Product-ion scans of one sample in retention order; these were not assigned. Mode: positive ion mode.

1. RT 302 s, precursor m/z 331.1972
strong (>30%): 232.9656
medium (5-30%): 313.0338 289.0649 234.0099
weak (<5%): 290.0166 287.0527 261.8975 191.9468 190.9674 188.9912

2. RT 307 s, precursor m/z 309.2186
strong (>30%): 291.0206 169.0020 159.0749 151.0311 141.0714 123.0475
medium (5-30%): 292.0219 273.0743 263.0785 249.0814 220.9881 160.0893 124.1245
weak (<5%): 274.2054 246.9959 245.0487 195.0033 192.9804 170.0766 152.0901 142.0744 100.0934

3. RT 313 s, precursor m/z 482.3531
strong (>30%): 328.0526
medium (5-30%): 329.0357
weak (<5%): 330.0107 319.0228

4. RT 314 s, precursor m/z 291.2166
strong (>30%): 273.0338 194.9897 192.9969
medium (5-30%): 274.0184 263.0497 255.0484 249.0955 245.0572 231.0217 228.0252 227.0701 220.9391 217.0397 213.0367 194.0189 189.0081 181.0470 169.0463 167.0215 123.0905
weak (<5%): 178.9712 163.0887

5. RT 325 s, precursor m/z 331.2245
strong (>30%): 232.9794
medium (5-30%): 313.0258 289.0063 233.9565 190.9713
weak (<5%): 313.9338 290.0372

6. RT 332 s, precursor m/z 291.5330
strong (>30%): 273.0633 194.9861 192.9950
medium (5-30%): 274.0826 272.1357 255.0272 249.0742 247.0566 245.9883 245.1047 231.0385 229.1516 228.0484 227.0850 220.9645 217.0971 212.9911 189.0374 181.0187 169.0501 166.9883 123.0512

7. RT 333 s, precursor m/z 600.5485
strong (>30%): 582.1091 581.0836 564.1351 331.0567
medium (5-30%): 584.2317 583.0869 565.2168 563.1111 556.1958 555.1194 536.8378 481.1798 475.1648 457.0889 436.1328 418.1435 398.9268 332.9904 332.0634 319.0774 298.0823 291.1108

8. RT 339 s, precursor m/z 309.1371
strong (>30%): 291.0441 263.0516 169.0181 159.0845 151.0265 141.0630 123.0613
medium (5-30%): 273.0634 260.9926 249.0081 220.9753 193.0896
weak (<5%): 292.0536 290.1856 289.0288 264.1224 234.9154 217.0522 210.9958 208.9779 195.0198 170.0508

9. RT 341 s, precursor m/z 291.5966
strong (>30%): 273.0458 194.9614 192.9990
medium (5-30%): 274.0629 272.2245 255.0700 246.0491 245.0357 231.0051 229.1185 227.0699 221.0430 217.0380 213.0345 189.0323 181.0737 169.0172 166.9700 123.0894
weak (<5%): 204.9958 176.9918 105.0579

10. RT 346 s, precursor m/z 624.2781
strong (>30%): 606.1459
medium (5-30%): 607.1147 418.1525 319.0672 315.0817 306.1157
weak (<5%): 605.1757 588.1665 528.1006 457.1216 456.1956 428.2113 419.1347 372.1617 330.9720 320.1169 316.0233 301.0814 288.0400 272.9777 222.1079 220.9978

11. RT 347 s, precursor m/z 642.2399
strong (>30%): 624.1537 606.1217
medium (5-30%): 625.1474 623.1434 607.1090 418.1223 333.0724 331.1331 319.0812 306.1182
weak (<5%): 605.7401 579.9470 528.0761 474.1825 456.1399 419.1097 411.1469 332.0220 324.1805 319.9675 273.0831 189.0196

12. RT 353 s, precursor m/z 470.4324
strong (>30%): 453.0925 194.9785 180.0470
medium (5-30%): 454.0957 291.0565 273.0437 181.0475 166.9939
weak (<5%): 451.1154 305.8017 263.1621 255.0493 245.0653 231.9718 226.9811 205.0095 200.0948 195.9495 193.0321 168.0156 163.9289 136.8353

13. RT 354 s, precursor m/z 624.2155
strong (>30%): 606.1352 579.1693 578.1918
medium (5-30%): 607.1927 605.1309 604.1437 589.1737 588.1582 580.2002 458.1244 455.2389 454.1965 414.1548 372.1234 359.0761 341.0789 319.0673 315.0864 304.1083
weak (<5%): 456.1646 306.1326 297.0913

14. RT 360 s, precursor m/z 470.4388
strong (>30%): 194.9743 180.0558
medium (5-30%): 453.1054 452.1294 451.1543 411.0795 410.2768 291.0442 227.1127 181.0999 179.1602 166.9653
weak (<5%): 441.7106 429.0561 427.1396 410.0423 333.0408 313.1377 292.0239 273.0347 195.9984 167.9894

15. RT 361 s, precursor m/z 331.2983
strong (>30%): 313.1570 287.0515 232.9859 181.0603
medium (5-30%): 314.0777 312.1917 303.0523 289.1903 288.9672 288.1165 287.9273 285.1345 281.2093 271.0714 253.0845 238.9510 233.9157 190.9423 186.1031
weak (<5%): 317.9937 269.2115 189.0050

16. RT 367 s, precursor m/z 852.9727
strong (>30%): 707.3668 706.4152
medium (5-30%): 708.4171 399.3107 398.3152
weak (<5%): 709.5168 560.2368 380.2893 366.2585

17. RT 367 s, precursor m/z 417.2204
strong (>30%): 249.0721
medium (5-30%): 399.1499 250.0241 231.0978 178.9739
weak (<5%): 400.0190 273.0142 251.0412 225.0934 207.0589 193.0867 147.1571 139.0752 128.0317 127.0430

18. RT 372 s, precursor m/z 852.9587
strong (>30%): 707.4206 706.4158
medium (5-30%): 708.4241 399.2961 398.2963
weak (<5%): 835.1876 815.1301 721.4593 691.1302 690.5669 690.0314 689.2859 562.3931 561.3987 560.3523 529.5468 529.1788 527.8967 439.1782 380.2744 366.3570 345.1098

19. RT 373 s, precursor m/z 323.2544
strong (>30%): 291.0549 169.0189 155.0876 123.0637
medium (5-30%): 305.0523 273.0877 249.0285 220.9941 194.9908 173.1052 170.0341 151.0333
weak (<5%): 306.0819 292.0265 274.0107 263.0870 247.0780 193.0299 174.0641 156.0955 141.0811 124.0138

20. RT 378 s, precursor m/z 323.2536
strong (>30%): 169.0145 155.0855 123.0713
medium (5-30%): 305.0800 292.0601 291.0451 273.0517 249.0053 221.0090 194.9260 173.0741 170.0173 151.0067
weak (<5%): 306.0985 274.1498 263.0098 245.0162 221.9959 156.0873 141.0313 124.1132 112.9956

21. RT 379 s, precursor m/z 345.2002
strong (>30%): 313.0465
medium (5-30%): 314.0729 301.1309 191.0429
weak (<5%): 325.1131 311.8351 269.0889 244.9283 195.9592 192.9906

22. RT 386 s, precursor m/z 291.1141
strong (>30%): 273.0559 231.0114
medium (5-30%): 271.0343 261.0317 255.0448 253.0678 247.0398 245.0783 243.0553 232.0234 229.0741 227.1115 213.0527 211.0643 204.9871 203.0698 199.0635 194.9997 193.0234 167.0141 123.0984
weak (<5%): 225.0788

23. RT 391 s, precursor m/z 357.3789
strong (>30%): 329.0124
medium (5-30%): 346.8974 339.0775 338.0680 335.1781 329.9542 328.2437 312.0845 285.0246 283.0385 273.9596 272.9838 259.0353 251.1472 246.0530 229.9893 207.0532 179.0136 154.0534 111.0433
weak (<5%): 215.9909 214.0529

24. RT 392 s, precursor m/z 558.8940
strong (>30%): 540.1517 539.1338 371.1390
medium (5-30%): 541.1799 523.1683 391.2049 373.1410 372.1628
weak (<5%): 542.1760 525.2101 524.0717 522.1527 521.7981 521.2262 498.1578 389.0175 374.2897 355.2216 273.0881 249.0759

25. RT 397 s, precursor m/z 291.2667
strong (>30%): 273.0420 194.9526 192.9974 123.0761
medium (5-30%): 274.0809 255.1266 249.0590 245.0530 231.0685 227.0634 221.0103 213.0452 204.9856 194.0336 189.0621 169.0016 166.9864 150.9582
weak (<5%): 246.9598 229.0666 215.1096 141.1223

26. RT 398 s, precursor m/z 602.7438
strong (>30%): 313.0665
medium (5-30%): 456.0478 314.0356
weak (<5%): 506.9972 457.0455 435.1182 408.9944

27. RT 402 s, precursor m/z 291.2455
strong (>30%): 273.0656 194.9724 193.0065 123.1007
medium (5-30%): 274.0460 255.0689 249.0379 247.0811 245.0790 231.0227 229.0821 227.0702 220.9683 213.0359 204.9963 189.0464 169.0146 167.0330 151.0303
weak (<5%): 193.9319 162.9994 141.1154

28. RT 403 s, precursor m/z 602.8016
strong (>30%): 313.0582
medium (5-30%): 456.0849 455.5488 314.0294
weak (<5%): 507.0976 465.8464 458.0872 455.0446 408.9593

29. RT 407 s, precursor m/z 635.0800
strong (>30%): 537.0086 536.0032 437.9411
medium (5-30%): 617.0370 591.0870 485.0425 438.9912 346.9918
weak (<5%): 618.0572 615.2350 598.0761 593.0387 592.1507 589.0990 573.1580 538.0498 517.9308 513.0112 439.9566 396.8188 365.0306 276.9245

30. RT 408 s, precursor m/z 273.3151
strong (>30%): 204.9845 193.0010
medium (5-30%): 255.0950 246.0149 245.0395 231.0074 227.0671 205.9941 202.9678 193.9903 178.9952 105.0987
weak (<5%): 256.1493 237.0986 219.0106 216.9551 212.9268 206.9870 199.0040 189.0505 181.0324 177.0487

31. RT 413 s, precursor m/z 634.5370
strong (>30%): 537.0225 536.0374 437.9579
medium (5-30%): 617.0288 591.0593 538.0286 438.9355
weak (<5%): 618.0893 616.0464 600.1310 598.0400 571.9669 535.1411 534.0630 485.1315 474.0526 439.9575 397.1688 396.7350 344.9402 344.0370 276.9492

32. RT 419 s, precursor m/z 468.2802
strong (>30%): 450.1433
medium (5-30%): 451.1731 449.1588 422.1085 300.1147 258.0810 257.0995 178.0569 160.0307
weak (<5%): 452.2010 426.1799 310.0745 301.0738 291.0430 282.0753 274.1004 259.0958 242.0957 230.0650 202.0823 177.0182 132.1124

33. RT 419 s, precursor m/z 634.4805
strong (>30%): 536.0098 437.9701
medium (5-30%): 618.0536 617.1148 537.9866 537.0004 438.9744
weak (<5%): 616.2501 599.0507 591.1276 573.0715 535.0681 534.0400 521.0475 520.0238 519.0183 518.0093 500.0407 439.9864 396.9827 396.6988 276.9044

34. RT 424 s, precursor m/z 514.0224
strong (>30%): 345.1390
medium (5-30%): 347.1653 346.1266 223.0821
weak (<5%): 495.1248 470.9878 363.0984 329.1666 327.1646 321.2112 303.1583 291.0712 287.1132 275.0886 273.0784 217.0103 165.0459

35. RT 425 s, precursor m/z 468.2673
strong (>30%): 451.1504 450.1426
medium (5-30%): 452.2289 449.1467 433.1145 423.1526 422.1053 300.1062 291.1149 273.1055 258.1178 257.0835 178.0490 177.0613 160.0915
weak (<5%): 442.1469 426.1426 425.0328 301.1146 282.1353 259.1369 240.0178

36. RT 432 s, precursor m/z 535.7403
strong (>30%): 491.1390 325.1173
medium (5-30%): 493.1462 492.1089 447.2316 368.1002 367.1083 355.0655 327.1155 326.1086 245.0172 232.9690 202.9948
weak (<5%): 519.1389 518.1154 517.0872 369.1285 356.1091 313.1002 311.0587 257.0836 246.0459

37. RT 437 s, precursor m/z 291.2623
strong (>30%): 273.0378 194.9852 193.0103 123.0624
medium (5-30%): 274.0390 255.0518 249.0693 245.0249 231.0537 229.1100 227.0100 220.9770 213.0418 205.0026 194.0449 189.0145 180.9976 169.0014 166.9970 151.0166
weak (<5%): 232.0388 203.1729

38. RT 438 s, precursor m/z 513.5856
strong (>30%): 345.1265
medium (5-30%): 495.1785 347.1481 346.1370 287.0743
weak (<5%): 497.1532 496.0755 494.4687 494.0895 477.0216 471.0835 467.1818 363.1038 329.1216 327.0876 303.1006 275.1100 273.1329 230.0220 223.0636 217.0265 207.0850

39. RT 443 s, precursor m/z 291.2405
strong (>30%): 273.0685 194.9784 193.0232 123.0654
medium (5-30%): 274.0493 255.0689 249.0171 245.0707 231.0660 229.0914 227.0470 220.9733 213.0389 205.0005 194.0535 189.0245 169.0394 166.9751 151.0066
weak (<5%): 203.0097 181.0657 124.0796

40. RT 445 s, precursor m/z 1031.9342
strong (>30%): 547.0698
medium (5-30%): 548.0315 420.0190
weak (<5%): 549.0215 460.0316 421.0585 360.0059 293.0184

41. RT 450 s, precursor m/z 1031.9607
strong (>30%): 547.0573
medium (5-30%): 548.0384 420.0255 360.0145
weak (<5%): 549.0897 460.0214 421.0191

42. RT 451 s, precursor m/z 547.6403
strong (>30%): 385.2271
medium (5-30%): 421.9883 420.0152 386.2107 367.2700
weak (<5%): 529.0844 421.0015 368.2546 362.0283 360.0123 349.2534 232.9525

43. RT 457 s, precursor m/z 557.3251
strong (>30%): 389.1468
medium (5-30%): 541.2291 539.1874 390.1543 371.2151 291.0775
weak (<5%): 540.2279 539.9944 520.9163 507.1657 445.0136 407.1980 391.1610 381.1419 372.0804 347.1079 334.1230 301.1091 292.0434 273.0148 267.0307 175.0715

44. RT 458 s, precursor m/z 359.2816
strong (>30%): 341.1439 218.9835
medium (5-30%): 342.0100 340.0190 332.0509 331.0128 330.1336 323.1324 301.2718 299.0159 282.3028 279.3264 274.2727 267.2112 262.9701 261.0062 229.0978 220.9815 209.9980 207.0128 191.1072 154.0529

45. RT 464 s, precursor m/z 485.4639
strong (>30%): 458.1566 457.1538
medium (5-30%): 443.1334 441.1664 439.1728 358.0822 227.1039 209.0785
weak (<5%): 467.1553 459.1837 444.1448 440.1668 429.2401 425.2463 415.2376 397.1116 381.1784 237.1082 231.0645 181.1501 167.0585 153.0677

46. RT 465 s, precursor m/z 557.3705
strong (>30%): 540.1870 539.1947 389.1443
medium (5-30%): 541.2578 538.1662 537.8202 527.1711 525.4783 521.0535 520.6295 510.9411 508.0212 496.8281 478.2760 430.1335 429.0906 428.1534 418.1974 390.1063 381.0624 319.1113 290.9948

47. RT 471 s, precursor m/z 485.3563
strong (>30%): 457.1684
medium (5-30%): 467.1327 458.1529 443.1297 439.1907 358.1007 227.0887 153.0741
weak (<5%): 459.2350 444.2175 441.1385 429.2019 425.0903 416.1822 415.1828 398.1908 397.1935 372.0525 368.0720 209.0757 182.0463 181.0684

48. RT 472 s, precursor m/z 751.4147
strong (>30%): 734.2369 733.2161 731.2266 583.2053 433.1789
medium (5-30%): 732.1974 705.2746 624.1632 584.2003 555.2245 541.2000 456.1451 434.1893 418.1063 319.0750 222.1315
weak (<5%): 723.2590 713.2190 606.1492 565.2684 556.2451 390.1209

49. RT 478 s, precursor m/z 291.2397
strong (>30%): 273.0512 194.9720 193.0180 123.0804
medium (5-30%): 274.0366 255.0695 245.0717 231.0383 229.0900 227.0797 221.0141 213.0625 205.0131 189.0526 169.0182 166.9872 151.0467
weak (<5%): 249.0628 203.0098 193.9890 181.0201 163.0408

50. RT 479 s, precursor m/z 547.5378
strong (>30%): 422.0329 420.0254
medium (5-30%): 489.0073 487.0059 421.0081 402.0352 359.9881 292.9462
weak (<5%): 530.1731 529.1439 528.0990 487.9639 460.1537 434.0112 404.0569 361.9839 360.9893 302.0160 299.9631 294.9541 274.9433 232.9675

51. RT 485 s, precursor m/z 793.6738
strong (>30%): 475.1851
medium (5-30%): 776.2045 775.2031 666.1757 648.1570 626.2049 625.1860 565.2274 498.1835 480.1479 476.1789 358.1293 319.0739 222.1270
weak (<5%): 765.3687 751.2402 667.1990 597.2015 583.2201 566.2501 418.1436 390.0828

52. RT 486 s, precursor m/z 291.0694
strong (>30%): 273.0680 194.9867 192.9787 123.0579
medium (5-30%): 274.0680 255.0761 249.0672 247.0584 245.0349 231.0362 229.0211 227.0858 220.9869 213.0257 204.9792 188.9961 169.0130 166.9961 151.0233
weak (<5%): 216.9944 202.9753 163.0323

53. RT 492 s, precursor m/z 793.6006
strong (>30%): 475.1882
medium (5-30%): 776.2578 775.2083 666.1913 648.2051 626.1714 625.1868 565.1697 498.1562 480.1490 476.1660 358.1155 319.0965 222.1251
weak (<5%): 773.1919 765.1853 733.2523 481.1781 418.1424 390.1886 372.1697 329.1029

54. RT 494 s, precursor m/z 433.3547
strong (>30%): 416.0967 415.1541 414.2286 410.2864 294.9802
medium (5-30%): 417.0985 415.6515 414.7718 413.8787 413.0840 411.2308 409.9425 400.1811 398.1608 387.1007 369.2465 335.9698 333.9437 330.7249 329.0999 287.1418 284.0849

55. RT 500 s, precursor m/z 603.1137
strong (>30%): 586.1088 585.1953 584.4117 584.1403 583.1201 566.2075 561.1643 559.0739 485.1314 475.2127 457.0215 313.0655
medium (5-30%): 587.1172 583.3595 573.3564 557.2081 543.0903 540.8029 539.9453 527.6818 435.0272 393.0995

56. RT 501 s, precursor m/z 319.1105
strong (>30%): 301.0981 283.0195 231.0386 204.9946 194.9720 167.0072
medium (5-30%): 302.1212 299.2650 291.0511 275.1744 273.0850 271.8347 265.1300 261.0299 257.0452 249.0843 245.1948 192.9944 177.0432 151.1288 133.0773 123.0875

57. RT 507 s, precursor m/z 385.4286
strong (>30%): 367.2143 349.2180 215.0956
medium (5-30%): 368.2434 350.1939 339.2026 337.1862 321.2094 315.0864 267.1404 245.1126 231.1621 213.1288 203.0976 201.1335 189.1621 185.1132 177.0780 163.1291 149.1383 145.0979 135.1080

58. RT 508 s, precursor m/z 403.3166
strong (>30%): 385.2076 367.2382 291.0335
medium (5-30%): 386.2276 372.0898 368.1707 349.1726 337.1293
weak (<5%): 339.2461 325.2059 307.1189 292.0052 289.1260 286.1932 257.1343 245.1144 231.1981 225.0045 217.2223 202.0520 201.0165 193.0339

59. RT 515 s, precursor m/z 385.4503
strong (>30%): 368.1564 367.1900 349.2011 315.0552 263.0216 261.0781 245.0753
medium (5-30%): 369.2566 343.0694 339.1586 329.0672 325.1663 309.2512 291.0533 289.0565 287.0917 279.1269 241.1206 219.0896 215.0853 213.2328 123.0773

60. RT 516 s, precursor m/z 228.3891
strong (>30%): 215.0847 209.0697 206.9982 199.0389 181.0517 163.1468
medium (5-30%): 212.0840 211.1453 208.8338 201.8015 182.0888 181.8654 172.0481 166.9865
weak (<5%): 187.9235 175.1412

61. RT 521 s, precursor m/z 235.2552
strong (>30%): 207.1199 203.0310 191.1058 189.0817 185.0434 176.1240 175.0712 159.1107 157.0690 147.0761
medium (5-30%): 217.0759 193.0711 179.1086 165.0133 161.0951 151.1112 139.0228 133.1419 131.0946 119.0962 117.0740 105.1175

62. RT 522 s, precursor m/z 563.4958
strong (>30%): 545.1558 493.0421 475.0949 423.0927 371.1645
medium (5-30%): 546.1571 544.6021 528.1579 527.0231 495.0933 493.9958 476.2412 441.1694 424.0926 397.1452 372.1644 353.0935 301.0671 275.0134 273.0900 249.0350 203.0920

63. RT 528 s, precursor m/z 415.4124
strong (>30%): 119.0740
medium (5-30%): 397.1375 295.0389 277.0519 247.0576 133.0457 120.0628
weak (<5%): 398.1882 296.0574 294.7416 294.0271 279.0930 227.7487 217.0962 186.8973 151.0739 150.9012 145.0034 134.0431 127.0430 117.1523 115.0802

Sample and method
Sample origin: Fungi
Instrument: amaZon X
Preparation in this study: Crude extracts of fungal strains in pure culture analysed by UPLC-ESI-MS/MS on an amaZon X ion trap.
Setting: root endosphere isolate
Method: UPLC-ESI-MS/MS, amaZon X
Material: crude extract of pure fungal culture
Dataset: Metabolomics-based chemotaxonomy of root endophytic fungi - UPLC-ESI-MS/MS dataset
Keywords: Endophytes, Fungi
MassIVE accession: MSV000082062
